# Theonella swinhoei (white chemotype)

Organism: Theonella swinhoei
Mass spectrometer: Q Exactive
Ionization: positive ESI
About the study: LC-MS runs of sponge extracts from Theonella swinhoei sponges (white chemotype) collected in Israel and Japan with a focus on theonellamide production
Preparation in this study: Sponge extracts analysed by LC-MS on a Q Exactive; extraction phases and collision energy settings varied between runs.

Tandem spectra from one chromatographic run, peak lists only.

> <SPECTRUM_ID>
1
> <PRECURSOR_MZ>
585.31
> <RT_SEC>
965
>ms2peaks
133.0860	0.25
145.0648	0.04
167.0705	0.05
173.0598	1.00
174.0631	0.14
177.1125	0.06
197.1171	0.04
217.0859	0.10
227.2006	0.07
239.1273	0.05
243.1013	0.08
285.1117	0.05
287.1269	0.05
//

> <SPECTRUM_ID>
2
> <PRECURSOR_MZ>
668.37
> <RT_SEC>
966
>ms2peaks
105.0339	0.25
113.0601	1.00
114.0634	0.06
133.0860	0.29
167.0704	0.05
173.0597	0.10
175.0758	0.05
177.1125	0.06
239.1273	0.05
341.1747	0.08
413.1955	0.08
//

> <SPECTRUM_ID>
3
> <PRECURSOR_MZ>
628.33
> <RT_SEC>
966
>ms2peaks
133.0861	0.49
145.0649	0.05
149.0597	0.08
149.0961	0.04
151.1118	0.09
153.0910	0.06
167.0704	0.14
169.1012	0.06
173.0598	1.00
174.0631	0.13
175.0759	0.11
177.0905	0.05
177.1126	0.12
179.1065	0.12
189.0909	0.13
195.0807	0.06
195.1015	0.05
197.0965	0.05
197.1172	0.14
199.1697	0.04
217.0859	0.40
218.0894	0.06
225.1120	0.05
227.2006	0.16
239.1275	0.20
241.0867	0.04
241.1430	0.19
285.1105	0.07
367.2120	0.06
//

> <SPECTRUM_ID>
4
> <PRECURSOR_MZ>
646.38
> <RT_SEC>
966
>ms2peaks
105.0339	0.18
113.0601	1.00
114.0633	0.07
133.0860	0.23
151.1118	0.04
167.0705	0.05
173.0598	0.09
179.1065	0.05
197.1174	0.08
239.1272	0.07
241.1426	0.08
//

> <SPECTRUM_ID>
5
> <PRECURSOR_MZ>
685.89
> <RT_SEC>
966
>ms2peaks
105.0340	0.23
113.0601	1.00
114.0633	0.07
133.0860	0.30
149.0598	0.06
151.1117	0.05
167.0703	0.06
173.0598	0.14
175.0755	0.06
177.1123	0.06
179.1066	0.06
197.1174	0.06
227.2005	0.05
239.1280	0.07
285.1117	0.05
//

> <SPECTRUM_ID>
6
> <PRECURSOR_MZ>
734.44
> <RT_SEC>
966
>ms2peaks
153.0912	0.18
167.0708	0.35
169.1013	0.19
173.0600	0.58
175.0758	0.28
177.0910	0.12
177.1123	0.36
179.1068	0.33
185.0963	0.11
195.0807	0.18
195.1015	0.11
197.0967	0.12
197.1173	0.49
211.1487	0.09
213.0914	0.09
217.0861	0.13
219.1010	0.10
225.1106	0.16
239.1062	0.23
239.1279	0.44
241.0881	0.09
241.1224	0.11
241.1431	0.77
249.1852	0.15
251.0903	0.11
253.1046	0.11
255.1389	0.13
259.1690	0.17
277.1807	0.35
285.1115	0.28
295.1931	0.12
305.1785	0.15
323.1871	0.20
367.2119	1.00
368.2153	0.22
379.1761	0.10
//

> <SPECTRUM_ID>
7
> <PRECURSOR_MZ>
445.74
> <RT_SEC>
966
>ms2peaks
105.0339	0.19
113.0601	1.00
114.0633	0.07
133.0860	0.14
149.0450	0.05
151.0754	0.06
167.0557	0.09
173.0597	0.05
225.0429	0.04
241.0858	0.06
249.1849	0.05
277.1798	0.07
285.1118	0.11
359.0282	0.18
360.0286	0.07
361.0261	0.04
367.2112	0.09
//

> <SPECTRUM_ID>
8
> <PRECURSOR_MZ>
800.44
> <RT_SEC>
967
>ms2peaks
113.0601	1.00
114.0634	0.06
133.0861	0.36
149.0598	0.05
151.1118	0.04
153.0910	0.05
167.0704	0.06
169.1011	0.07
173.0598	0.20
175.0756	0.08
177.1124	0.07
179.1067	0.06
195.0809	0.04
197.1176	0.06
209.1329	0.09
211.1482	0.07
217.0859	0.04
237.1277	0.05
239.1283	0.07
241.0861	0.06
241.1427	0.07
255.1381	0.13
285.1119	0.05
413.1949	0.07
//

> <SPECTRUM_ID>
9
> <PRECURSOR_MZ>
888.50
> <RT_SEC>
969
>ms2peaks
185.0962	0.12
195.0806	0.24
195.1011	0.07
197.0965	0.13
197.1173	0.17
209.1325	0.09
211.1481	0.14
213.0912	0.12
217.0860	0.13
219.1013	0.13
223.0770	0.09
225.0906	0.16
225.1121	0.11
237.1281	0.13
239.1059	0.13
239.1277	0.28
241.0858	0.49
241.1422	0.21
255.1382	0.19
257.1169	0.28
267.1004	0.08
268.1088	0.21
269.1151	0.09
277.1552	0.10
283.1722	0.10
285.1118	1.00
293.1386	0.12
295.1685	0.15
301.1432	0.08
305.1512	0.10
323.1640	0.22
341.1769	0.08
345.1692	0.09
367.2111	0.13
395.1829	0.22
413.1952	0.13
//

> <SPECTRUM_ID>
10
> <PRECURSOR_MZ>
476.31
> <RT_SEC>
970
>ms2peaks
105.0339	0.21
113.0600	1.00
114.0633	0.07
133.0860	0.32
167.0704	0.04
173.0595	0.06
175.0754	0.06
177.1122	0.06
241.0860	0.05
243.1010	0.04
285.1116	0.09
//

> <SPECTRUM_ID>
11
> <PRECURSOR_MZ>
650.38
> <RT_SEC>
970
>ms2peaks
135.0808	0.13
149.0598	0.21
149.0960	0.18
151.0756	0.19
151.1118	0.36
153.0909	0.21
157.0862	0.11
165.0726	0.12
167.0706	0.42
169.1012	0.21
173.0598	1.00
174.0634	0.14
175.0756	0.37
177.0909	0.21
177.1122	0.43
179.1066	0.49
185.0964	0.11
195.0806	0.20
195.1015	0.26
197.0968	0.14
197.1172	0.73
213.0914	0.12
217.0862	0.18
219.1010	0.18
225.1094	0.17
239.1273	0.67
240.1314	0.11
241.0867	0.23
241.1430	0.79
242.1470	0.12
257.1171	0.12
285.1109	0.32
295.1674	0.12
341.1754	0.14
367.2126	0.16
413.1943	0.19
//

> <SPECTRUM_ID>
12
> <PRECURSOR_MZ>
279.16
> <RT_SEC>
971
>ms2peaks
118.9428	0.17
136.9532	0.17
149.0233	0.60
150.0266	0.05
160.9895	0.52
177.0050	0.05
179.0001	1.00
180.0025	0.06
//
